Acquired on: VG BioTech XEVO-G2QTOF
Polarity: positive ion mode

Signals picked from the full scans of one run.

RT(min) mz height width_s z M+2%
12.09 618.442 2.8e2 4 - -
12.09 187.126 2.4e2 7 - -
12.09 706.478 2.0e2 8 - -
12.09 275.118 1.7e2 5 - -
12.10 234.959 3.8e2 13 - -
12.11 381.163 2.1e2 7 - -
12.11 355.415 2.1e2 4 - -
12.11 136.020 1.7e2 5 - -
12.11 611.322 1.4e2 6 - -
12.12 413.176 2.0e2 8 - -
12.12 391.286 1.8e2 11 - -
12.12 565.138 1.4e2 4 - -
12.12 508.461 1.4e2 3 - -
12.12 793.551 3.4e2 4 - -
12.12 441.329 2.4e2 6 - -
12.12 721.493 1.5e2 6 - -
12.12 100.075 1.5e2 6 - -
12.12 422.301 1.2e2 7 - -
12.15 185.115 1.8e2 5 - -
12.15 853.556 1.4e2 4 - -
12.16 254.154 4.4e2 16 - -
12.16 121.068 3.4e2 5 - -
12.16 429.244 3.3e2 4 1 -
12.16 111.091 2.5e2 8 - -
12.16 149.025 2.0e2 2 - -
12.16 279.236 1.8e2 6 - -
12.16 229.137 1.6e2 10 - -
12.16 114.090 1.4e2 6 - -
12.16 363.167 1.3e2 7 - -
12.17 124.087 4.5e2 7 - -
12.17 111.019 1.7e2 6 - -
12.17 142.125 1.3e2 6 - -
12.18 121.060 2.3e2 2 - -
12.18 338.346 2.2e2 7 - -
12.18 154.141 1.5e2 7 - -
12.18 397.174 1.4e2 3 - -
12.19 363.151 1.8e2 4 - -
12.19 235.138 1.4e2 3 - -
12.19 370.407 1.3e2 2 - -
12.19 207.158 2.5e2 15 - -
12.19 138.089 1.3e2 4 - -
12.20 351.193 3.8e2 11 - -
12.20 116.106 1.3e2 4 - -
12.21 124.090 3.5e2 3 - -
12.21 236.149 2.3e2 6 - -
12.21 275.123 2.0e2 6 - -
12.21 224.164 1.9e2 10 - -
12.21 273.173 1.6e2 4 - -
12.21 731.127 1.4e2 4 - -
12.22 365.168 3.7e2 20 - -
12.22 136.021 2.0e2 4 - -
12.22 191.962 2.0e2 3 - -
12.22 363.158 1.9e2 8 - -
12.22 86.080 1.4e2 10 - -
12.23 809.539 1.4e2 3 - -
12.24 565.147 2.9e2 8 - -
12.24 381.165 1.9e2 7 - -
12.24 337.203 1.4e2 8 - -
12.24 242.284 3.1e2 6 - -
12.24 111.091 2.5e2 4 - -
12.24 179.062 1.2e2 6 - -
12.24 353.192 1.2e2 4 - -
12.25 240.161 1.8e2 7 - -
12.25 284.337 1.4e2 5 - -
12.26 353.216 2.5e2 5 - -
12.26 282.225 1.3e2 14 - -
12.29 236.143 3.4e2 6 - -
12.29 399.191 2.0e2 15 - -
12.29 793.552 1.5e2 4 - -
12.29 136.019 1.5e2 7 - -
12.29 721.481 1.3e2 6 - -
12.30 233.078 3.0e2 17 - -
12.30 391.287 1.4e2 4 - -
12.31 121.068 2.7e2 5 - -
12.32 354.401 2.4e2 6 - -
12.32 428.993 2.1e2 2 - -
12.32 873.179 1.5e2 5 - -
12.32 337.201 1.4e2 5 - -
12.32 246.121 1.3e2 5 - -
12.33 363.158 2.3e2 6 - -
12.33 229.143 1.6e2 5 - -
12.34 111.094 1.3e2 3 - -
12.34 465.338 1.3e2 4 - -
12.34 102.093 1.3e2 8 - -
12.34 247.112 1.2e2 7 - -
12.35 871.190 2.3e2 4 1 -
12.35 381.165 1.9e2 3 - -
12.35 731.125 1.4e2 3 - -
12.35 121.065 2.6e2 17 - -
12.35 233.084 1.8e2 7 - -
12.36 413.163 2.1e2 6 - -
12.36 279.100 1.9e2 11 - -
12.36 150.929 1.5e2 4 - -
12.36 279.232 1.4e2 3 - -
12.36 88.077 1.3e2 3 - -
12.37 171.153 4.6e2 11 - -
12.37 103.955 1.9e2 8 - -
12.37 279.089 1.7e2 3 - -
12.37 338.337 1.7e2 2 - -
12.37 326.381 1.3e2 11 - -
12.38 415.186 1.6e2 11 - -
12.39 242.287 3.6e2 6 - -
12.39 112.087 1.7e2 7 - -
12.39 106.903 1.7e2 5 - -
12.39 240.156 1.7e2 6 - -
12.39 284.328 2.8e2 9 - -
12.39 100.075 1.5e2 9 - -
12.40 365.172 3.7e2 12 - -
12.43 207.156 2.7e2 9 - -
12.43 351.202 1.9e2 5 - -
12.43 381.170 1.8e2 5 - -
12.43 336.046 1.7e2 6 - -
12.43 275.133 1.6e2 5 - -
12.43 284.340 1.5e2 5 - -
12.43 429.166 1.4e2 6 - -
12.44 365.161 4.2e2 10 - -
12.44 367.176 2.3e2 4 - -
12.44 251.181 2.2e2 4 - -
12.44 347.181 2.0e2 5 - -
12.44 191.960 1.9e2 13 - -
12.45 565.153 2.6e2 9 - -
12.45 222.852 1.2e2 3 - -
12.45 189.960 2.6e2 9 - -
12.45 369.199 1.5e2 15 - -
12.45 428.993 1.5e2 5 - -
12.45 345.033 1.5e2 5 - -
12.45 290.146 1.3e2 5 - -
12.46 422.306 2.2e2 6 - -
12.46 275.127 2.2e2 8 - -
12.46 136.024 1.9e2 8 - -
12.46 366.368 1.7e2 3 - -
12.46 102.074 1.6e2 13 - -
12.47 116.106 1.7e2 3 - -
12.47 383.179 1.4e2 2 - -
12.48 234.962 4.6e2 7 1 -
12.48 569.364 3.0e2 3 - -
12.48 207.159 2.6e2 4 - -
12.48 284.333 2.4e2 5 - -
12.48 338.340 2.2e2 1 - -
12.48 537.173 1.7e2 5 - -
12.48 391.278 1.6e2 11 - -
12.49 335.202 4.4e2 5 - -
12.49 537.159 4.2e2 2 - -
12.49 331.153 1.3e2 4 - -
12.49 290.140 1.3e2 3 - -
12.49 558.111 2.4e2 4 - -
12.49 129.066 1.8e2 10 - -
12.49 633.431 1.8e2 4 - -
12.49 128.104 1.3e2 4 - -
12.51 536.181 2.4e2 5 - -
12.51 369.207 1.9e2 6 - -
12.51 148.935 1.3e2 4 - -
12.52 570.366 1.3e2 5 - -
12.52 136.020 1.3e2 7 - -
12.53 428.998 1.7e2 8 - -
12.53 122.926 1.7e2 5 - -
12.53 363.147 1.6e2 7 - -
12.53 381.160 1.5e2 4 - -
12.54 569.380 1.4e2 5 - -
12.54 409.162 1.2e2 5 - -
12.55 189.962 2.1e2 5 - -
12.55 381.174 2.0e2 8 - -
12.55 565.163 1.8e2 9 - -
12.57 236.142 3.2e2 6 - -
12.57 347.181 2.0e2 4 - -
12.57 519.296 1.6e2 6 - -
12.57 385.191 1.4e2 6 - -
12.57 427.149 1.3e2 6 - -
12.58 182.191 3.3e2 18 - -
12.58 242.287 3.0e2 7 - -
12.58 352.203 1.7e2 3 - -
12.58 131.160 1.3e2 7 - -
12.59 279.098 1.8e2 5 - -
12.59 429.235 1.6e2 9 - -
12.59 317.134 1.3e2 8 - -
12.59 379.154 1.3e2 11 - -
12.60 367.189 4.1e2 17 - -
12.60 207.158 3.2e2 4 - -
12.60 112.085 2.0e2 7 - -
12.60 565.140 2.0e2 5 - -
12.60 338.344 1.6e2 5 - -
12.60 375.216 1.6e2 1 - -
12.61 103.955 2.8e2 4 - -
12.61 187.127 2.3e2 6 - -
12.61 237.146 1.3e2 4 - -
12.62 111.091 3.3e2 15 - -
12.62 381.167 2.2e2 5 - -
12.62 240.166 2.0e2 2 - -
12.62 351.203 1.9e2 8 - -
12.62 429.249 1.6e2 7 - -
12.62 136.023 1.5e2 9 - -
12.62 351.185 4.3e2 11 - -
12.62 182.186 2.3e2 6 - -
12.63 235.135 2.4e2 2 - -
12.63 231.101 2.0e2 3 - -
12.63 141.138 1.9e2 4 - -
12.64 112.087 4.2e2 7 - -
12.64 349.187 4.1e2 5 - -
12.64 335.208 2.4e2 9 - -
12.65 236.142 4.1e2 2 - -
